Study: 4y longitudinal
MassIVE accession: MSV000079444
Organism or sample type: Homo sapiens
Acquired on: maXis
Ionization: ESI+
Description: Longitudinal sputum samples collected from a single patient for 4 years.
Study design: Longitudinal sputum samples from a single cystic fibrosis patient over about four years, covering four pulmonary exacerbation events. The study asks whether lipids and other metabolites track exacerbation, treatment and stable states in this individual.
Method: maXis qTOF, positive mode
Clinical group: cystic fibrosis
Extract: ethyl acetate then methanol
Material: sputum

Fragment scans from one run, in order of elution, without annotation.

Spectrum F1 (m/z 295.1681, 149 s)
m=134.942 i=434, m=136.079 i=480, m=235.875 i=486, m=242.913 i=999, m=243.146 i=506, m=249.930 i=440, m=252.903 i=460, m=260.915 i=579, m=269.921 i=453, m=270.927 i=900, m=271.928 i=467, m=275.926 i=539, m=276.959 i=506, m=279.929 i=545

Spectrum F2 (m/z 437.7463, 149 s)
m=127.086 i=597, m=155.083 i=999, m=156.083 i=242, m=167.117 i=173, m=224.143 i=143, m=244.134 i=189, m=252.135 i=309, m=283.176 i=196, m=301.883 i=122, m=312.180 i=185, m=317.849 i=124, m=321.197 i=161, m=360.708 i=189, m=380.232 i=162

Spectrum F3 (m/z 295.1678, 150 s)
m=120.083 i=688, m=197.926 i=635, m=201.909 i=429, m=212.912 i=452, m=214.916 i=658, m=215.916 i=435, m=230.882 i=423, m=230.928 i=740, m=232.930 i=676, m=254.199 i=429, m=266.046 i=470, m=269.914 i=999, m=271.911 i=452, m=278.913 i=464

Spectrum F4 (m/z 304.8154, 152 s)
m=127.089 i=703, m=201.002 i=592, m=220.086 i=555, m=227.886 i=918, m=238.901 i=733, m=241.112 i=540, m=245.902 i=799, m=247.877 i=562, m=258.117 i=651, m=263.906 i=696, m=264.907 i=999, m=271.091 i=755, m=280.936 i=792, m=281.914 i=644

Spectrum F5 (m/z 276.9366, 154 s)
m=101.946 i=438, m=116.933 i=445, m=121.061 i=472, m=134.944 i=999, m=135.947 i=575, m=150.005 i=465, m=160.987 i=431, m=162.939 i=678, m=183.910 i=698, m=190.041 i=452, m=194.907 i=438, m=202.980 i=472, m=204.915 i=472, m=234.947 i=459

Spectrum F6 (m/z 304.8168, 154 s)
m=95.087 i=531, m=120.086 i=545, m=167.079 i=772, m=226.054 i=510, m=227.886 i=850, m=240.917 i=609, m=245.901 i=999, m=249.113 i=858, m=258.066 i=574, m=260.977 i=524, m=262.927 i=574, m=263.907 i=829, m=267.893 i=517, m=268.173 i=517

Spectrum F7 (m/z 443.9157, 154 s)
m=129.102 i=999, m=133.063 i=954, m=198.090 i=493, m=325.879 i=480, m=333.864 i=428, m=344.212 i=448, m=349.874 i=474, m=365.839 i=435, m=367.951 i=448, m=368.704 i=493, m=371.161 i=493, m=378.087 i=714, m=381.687 i=551, m=407.149 i=435

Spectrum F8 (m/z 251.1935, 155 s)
m=129.103 i=999, m=136.952 i=181, m=141.010 i=174, m=155.976 i=264, m=159.999 i=176, m=164.980 i=208, m=183.027 i=176, m=194.937 i=260, m=197.168 i=215, m=200.949 i=174, m=211.949 i=176, m=216.930 i=397, m=234.945 i=338, m=243.168 i=299

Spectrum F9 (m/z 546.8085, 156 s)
m=127.090 i=210, m=226.150 i=240, m=227.103 i=843, m=244.127 i=234, m=419.824 i=201, m=433.832 i=243, m=434.281 i=585, m=434.981 i=204, m=445.374 i=213, m=455.252 i=204, m=466.247 i=240, m=474.006 i=201, m=507.500 i=204, m=546.809 i=999

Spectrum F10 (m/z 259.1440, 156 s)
m=115.966 i=445, m=130.065 i=577, m=130.085 i=641, m=132.081 i=358, m=133.978 i=396, m=142.984 i=464, m=147.111 i=505, m=159.093 i=999, m=170.067 i=754, m=200.927 i=543, m=218.936 i=535, m=234.944 i=464, m=236.945 i=403, m=248.943 i=486

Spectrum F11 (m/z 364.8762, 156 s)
m=115.087 i=195, m=129.102 i=547, m=130.084 i=210, m=131.086 i=175, m=141.104 i=211, m=147.115 i=156, m=169.099 i=225, m=199.108 i=656, m=200.146 i=147, m=226.159 i=195, m=227.104 i=372, m=244.166 i=999, m=297.197 i=246, m=315.204 i=203

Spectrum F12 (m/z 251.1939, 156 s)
m=97.989 i=127, m=129.103 i=999, m=147.118 i=185, m=162.943 i=180, m=165.959 i=120, m=166.134 i=143, m=182.935 i=162, m=197.162 i=172, m=200.926 i=135, m=203.922 i=123, m=210.951 i=127, m=225.167 i=245, m=234.942 i=554, m=243.171 i=133
